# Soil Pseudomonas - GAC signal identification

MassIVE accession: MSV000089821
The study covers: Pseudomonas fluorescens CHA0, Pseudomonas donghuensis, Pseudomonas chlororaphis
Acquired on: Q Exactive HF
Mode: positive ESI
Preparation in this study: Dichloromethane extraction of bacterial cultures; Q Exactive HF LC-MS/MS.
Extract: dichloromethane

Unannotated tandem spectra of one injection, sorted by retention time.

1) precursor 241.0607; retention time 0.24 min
mass:150.9896 height:5
mass:166.9844 height:13
mass:169.0006 height:3
mass:186.2007 height:4
mass:208.9946 height:13
mass:217.1212 height:3
mass:223.0500 height:38
mass:241.0605 height:100

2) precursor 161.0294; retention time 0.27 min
mass:85.0138 height:5
mass:88.0219 height:4
mass:91.0543 height:5
mass:103.0243 height:21
mass:105.0031 height:5
mass:105.0697 height:4
mass:119.0851 height:6
mass:121.0350 height:12
mass:131.0194 height:5
mass:132.9582 height:4
mass:133.0346 height:100
mass:133.0649 height:47
mass:133.0835 height:14
mass:133.1014 height:4
mass:151.0451 height:65
mass:161.0294 height:71

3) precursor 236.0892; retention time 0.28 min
mass:52.0457 height:5
mass:57.0703 height:10
mass:70.0657 height:8
mass:86.0968 height:7
mass:90.9765 height:9
mass:102.0913 height:6
mass:110.0712 height:9
mass:120.0577 height:6
mass:123.1164 height:9
mass:128.1075 height:7
mass:142.1226 height:7
mass:164.9839 height:7
mass:175.9978 height:9
mass:181.9322 height:8
mass:236.0883 height:100

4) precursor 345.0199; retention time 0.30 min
mass:141.9950 height:6
mass:149.0117 height:4
mass:177.0066 height:5
mass:215.0110 height:4
mass:251.0477 height:7
mass:253.0271 height:24
mass:299.0134 height:11
mass:317.0244 height:100
mass:317.0593 height:27

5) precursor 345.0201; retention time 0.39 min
mass:70.0655 height:6
mass:141.9945 height:8
mass:153.0706 height:4
mass:160.0058 height:6
mass:174.1773 height:5
mass:180.2269 height:5
mass:215.0100 height:6
mass:240.0280 height:4
mass:251.0482 height:7
mass:253.0268 height:25
mass:299.0128 height:8
mass:312.0455 height:5
mass:317.0246 height:100
mass:317.0592 height:7

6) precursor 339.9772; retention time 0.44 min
mass:55.9349 height:7
mass:224.9853 height:7
mass:254.9857 height:7
mass:258.0069 height:10
mass:286.0026 height:41
mass:304.0139 height:100
mass:313.9977 height:14
mass:317.0289 height:11
mass:317.9326 height:5

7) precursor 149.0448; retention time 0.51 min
mass:58.8923 height:10
mass:65.0393 height:17
mass:73.0473 height:38
mass:75.0264 height:30
mass:91.0579 height:100
mass:93.0371 height:51
mass:121.0284 height:44
mass:127.0227 height:11
mass:149.0447 height:61

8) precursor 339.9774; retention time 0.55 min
mass:55.9350 height:8
mass:122.1247 height:5
mass:130.9767 height:6
mass:221.2587 height:13
mass:258.0089 height:10
mass:269.0006 height:6
mass:270.0091 height:7
mass:273.0467 height:7
mass:286.0038 height:44
mass:303.3261 height:7
mass:304.0135 height:100
mass:314.0000 height:10

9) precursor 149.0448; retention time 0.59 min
mass:65.0392 height:14
mass:73.0473 height:42
mass:75.0266 height:23
mass:91.0578 height:100
mass:93.0373 height:49
mass:111.0444 height:10
mass:121.0283 height:32
mass:149.0451 height:45

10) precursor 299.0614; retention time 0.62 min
mass:68.0178 height:5
mass:84.9596 height:5
mass:91.0579 height:9
mass:104.1256 height:5
mass:175.0828 height:5
mass:220.0420 height:22
mass:242.9910 height:7
mass:255.0638 height:5
mass:268.9978 height:5
mass:269.0430 height:7
mass:283.0289 height:22
mass:285.0291 height:29
mass:299.0611 height:100

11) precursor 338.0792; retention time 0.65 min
mass:141.9948 height:7
mass:153.0649 height:8
mass:167.1179 height:5
mass:179.1166 height:4
mass:227.0104 height:13
mass:243.0060 height:4
mass:245.0211 height:12
mass:253.0631 height:48
mass:267.0421 height:7
mass:269.0580 height:16
mass:271.0734 height:100
mass:287.0681 height:17
mass:297.0529 height:31
mass:303.3354 height:4
mass:315.0634 height:57

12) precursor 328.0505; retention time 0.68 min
mass:51.9488 height:5
mass:70.0657 height:11
mass:182.2330 height:5
mass:187.9559 height:9
mass:205.9658 height:18
mass:244.0204 height:5
mass:252.0205 height:5
mass:254.0007 height:6
mass:259.0280 height:13
mass:269.0573 height:10
mass:287.0247 height:16
mass:305.0346 height:100
mass:323.0440 height:5

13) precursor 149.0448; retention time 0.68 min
mass:65.0390 height:17
mass:73.0472 height:47
mass:75.0266 height:32
mass:91.0579 height:100
mass:93.0372 height:55
mass:121.0284 height:50
mass:121.0384 height:9
mass:149.0445 height:84

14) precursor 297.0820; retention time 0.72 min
mass:73.0473 height:16
mass:91.0578 height:30
mass:141.9943 height:8
mass:153.0658 height:9
mass:160.0051 height:6
mass:179.1178 height:6
mass:195.1110 height:5
mass:209.0005 height:5
mass:225.0421 height:14
mass:227.0103 height:18
mass:239.0488 height:5
mass:243.0047 height:5
mass:245.0220 height:19
mass:253.0625 height:36
mass:265.0212 height:4
mass:266.9981 height:35
mass:267.0424 height:7
mass:269.0572 height:24
mass:271.0734 height:89
mass:281.0514 height:19
mass:283.0302 height:100
mass:287.0669 height:21

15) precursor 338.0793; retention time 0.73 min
mass:227.0106 height:13
mass:245.0195 height:9
mass:253.0627 height:36
mass:267.0432 height:7
mass:269.0579 height:18
mass:271.0737 height:100
mass:287.0680 height:13
mass:297.0522 height:36
mass:302.0220 height:6
mass:315.0641 height:50

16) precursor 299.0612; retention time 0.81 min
mass:62.9782 height:4
mass:91.0576 height:13
mass:106.8980 height:5
mass:114.1175 height:4
mass:167.1734 height:5
mass:216.2656 height:6
mass:221.0881 height:7
mass:268.9966 height:10
mass:276.0308 height:5
mass:281.0499 height:6
mass:283.0294 height:20
mass:285.0281 height:39
mass:299.0613 height:100

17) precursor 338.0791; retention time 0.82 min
mass:141.9953 height:5
mass:153.0657 height:6
mass:157.9902 height:4
mass:167.1186 height:5
mass:227.0113 height:16
mass:245.0214 height:14
mass:253.0629 height:44
mass:267.0402 height:7
mass:269.0572 height:22
mass:271.0734 height:100
mass:287.0684 height:22
mass:297.0540 height:29
mass:315.0638 height:53

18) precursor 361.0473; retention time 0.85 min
mass:137.8280 height:5
mass:182.1839 height:7
mass:209.0002 height:16
mass:224.9905 height:11
mass:235.8015 height:6
mass:333.0525 height:100

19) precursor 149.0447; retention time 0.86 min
mass:56.0366 height:8
mass:65.0390 height:16
mass:73.0472 height:44
mass:75.0267 height:26
mass:91.0577 height:100
mass:93.0372 height:54
mass:95.0161 height:10
mass:121.0284 height:36
mass:131.0503 height:11
mass:149.0454 height:62

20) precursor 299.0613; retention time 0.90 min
mass:73.0475 height:7
mass:91.0576 height:11
mass:139.8298 height:4
mass:157.2054 height:4
mass:167.0063 height:4
mass:220.0338 height:12
mass:220.0596 height:8
mass:227.0392 height:5
mass:268.9961 height:8
mass:269.0422 height:7
mass:271.0668 height:4
mass:273.0782 height:6
mass:274.9590 height:5
mass:281.0529 height:8
mass:283.0298 height:20
mass:285.0271 height:30
mass:299.0606 height:100

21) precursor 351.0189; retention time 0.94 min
mass:107.0490 height:16
mass:209.0004 height:15
mass:224.1566 height:9
mass:224.9914 height:10
mass:229.1774 height:7
mass:261.9798 height:19
mass:314.2892 height:7
mass:331.0549 height:7
mass:333.0529 height:100
mass:351.0183 height:73

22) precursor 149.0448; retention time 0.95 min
mass:65.0394 height:11
mass:65.9631 height:9
mass:73.0473 height:40
mass:75.0269 height:24
mass:91.0578 height:100
mass:93.0371 height:43
mass:121.0284 height:38
mass:121.0380 height:10
mass:131.0322 height:10
mass:131.0493 height:11
mass:133.0139 height:11
mass:141.8566 height:9
mass:149.0460 height:49

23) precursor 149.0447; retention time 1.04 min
mass:65.0390 height:25
mass:73.0472 height:58
mass:75.0266 height:33
mass:91.0579 height:100
mass:93.0374 height:53
mass:113.8719 height:10
mass:115.9705 height:17
mass:121.0287 height:54
mass:121.0377 height:13
mass:131.0495 height:18
mass:149.0446 height:76

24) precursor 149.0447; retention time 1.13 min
mass:65.0392 height:16
mass:73.0473 height:47
mass:75.0266 height:24
mass:91.0577 height:100
mass:93.0371 height:57
mass:115.9705 height:11
mass:121.0283 height:50
mass:121.0379 height:13
mass:125.0087 height:8
mass:125.9168 height:8
mass:131.0492 height:12
mass:143.9267 height:9
mass:149.0446 height:56

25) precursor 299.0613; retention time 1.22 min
mass:91.0577 height:13
mass:268.9971 height:8
mass:281.0523 height:8
mass:283.0301 height:21
mass:285.0274 height:31
mass:299.0610 height:100

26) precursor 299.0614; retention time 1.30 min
mass:56.0639 height:5
mass:62.9763 height:5
mass:91.0576 height:9
mass:91.0888 height:5
mass:94.0310 height:5
mass:157.9012 height:5
mass:204.8978 height:5
mass:221.0802 height:9
mass:221.1109 height:5
mass:268.9977 height:10
mass:283.0294 height:20
mass:285.0280 height:40
mass:299.0607 height:100

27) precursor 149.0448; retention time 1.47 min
mass:65.0390 height:9
mass:73.0473 height:37
mass:75.0266 height:24
mass:91.0579 height:100
mass:93.0373 height:47
mass:121.0284 height:34
mass:149.0447 height:62

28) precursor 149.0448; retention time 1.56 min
mass:53.9625 height:9
mass:65.0390 height:15
mass:73.0471 height:39
mass:75.0266 height:26
mass:91.0578 height:100
mass:93.0372 height:51
mass:103.0551 height:11
mass:115.9701 height:13
mass:121.0285 height:35
mass:121.0389 height:12
mass:149.0448 height:59

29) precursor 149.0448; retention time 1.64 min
mass:65.0392 height:12
mass:70.9544 height:8
mass:73.0471 height:37
mass:75.0265 height:31
mass:91.0578 height:100
mass:93.0372 height:52
mass:107.9059 height:10
mass:121.0286 height:35
mass:149.0446 height:49

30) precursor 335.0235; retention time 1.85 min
mass:90.9763 height:5
mass:224.9976 height:6
mass:261.9800 height:18
mass:271.0510 height:6
mass:299.0469 height:6
mass:317.0576 height:100
mass:335.0235 height:60

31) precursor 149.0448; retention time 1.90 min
mass:65.0393 height:10
mass:73.0473 height:47
mass:75.0265 height:31
mass:91.0578 height:100
mass:93.0371 height:52
mass:119.0012 height:17
mass:121.0280 height:31
mass:121.0477 height:14
mass:131.0481 height:9
mass:149.0450 height:60

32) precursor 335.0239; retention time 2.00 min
mass:224.9957 height:5
mass:261.9803 height:15
mass:299.0471 height:5
mass:317.0583 height:100
mass:335.0247 height:42

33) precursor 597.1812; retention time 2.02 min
mass:181.9848 height:5
mass:221.9785 height:14
mass:260.1511 height:5
mass:321.2350 height:6
mass:343.0768 height:100
mass:343.1196 height:9
mass:353.0616 height:14
mass:371.0723 height:6
mass:498.4123 height:5
mass:500.3586 height:5
mass:569.1881 height:13

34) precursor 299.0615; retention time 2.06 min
mass:99.9953 height:9
mass:164.9994 height:10
mass:239.0022 height:9
mass:268.9961 height:18
mass:271.0538 height:9
mass:281.0527 height:14
mass:283.0274 height:13
mass:285.0283 height:45
mass:299.0620 height:100

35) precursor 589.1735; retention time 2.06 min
mass:70.0655 height:14
mass:82.9597 height:7
mass:173.1199 height:6
mass:186.1215 height:6
mass:299.0467 height:7
mass:317.0583 height:100
mass:318.0579 height:15
mass:345.0506 height:19
mass:364.8781 height:7

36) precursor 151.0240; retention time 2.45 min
mass:81.0703 height:60
mass:93.0701 height:64
mass:105.0699 height:59
mass:107.0858 height:100
mass:109.0651 height:96
mass:148.8732 height:41
mass:151.0243 height:72

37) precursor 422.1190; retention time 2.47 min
mass:188.0338 height:19
mass:201.0651 height:10
mass:224.9942 height:7
mass:229.0597 height:11
mass:231.0757 height:7
mass:259.0722 height:22
mass:277.0809 height:13
mass:305.0764 height:100

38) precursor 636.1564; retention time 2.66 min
mass:162.0189 height:8
mass:221.1216 height:11
mass:231.0395 height:13
mass:272.0656 height:35
mass:284.0664 height:19
mass:302.0771 height:32
mass:348.0821 height:100
mass:378.0921 height:24
mass:396.1010 height:9

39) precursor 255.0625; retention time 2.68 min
mass:157.0631 height:25
mass:167.0857 height:20
mass:195.0798 height:27
mass:209.0710 height:44
mass:209.0911 height:10
mass:221.1499 height:22
mass:227.0438 height:16
mass:237.0658 height:100

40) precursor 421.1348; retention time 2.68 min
mass:188.0342 height:17
mass:201.0657 height:15
mass:220.8278 height:5
mass:229.0604 height:22
mass:231.0759 height:16
mass:259.0709 height:100
mass:305.0765 height:29
mass:358.1027 height:74
mass:376.1122 height:4
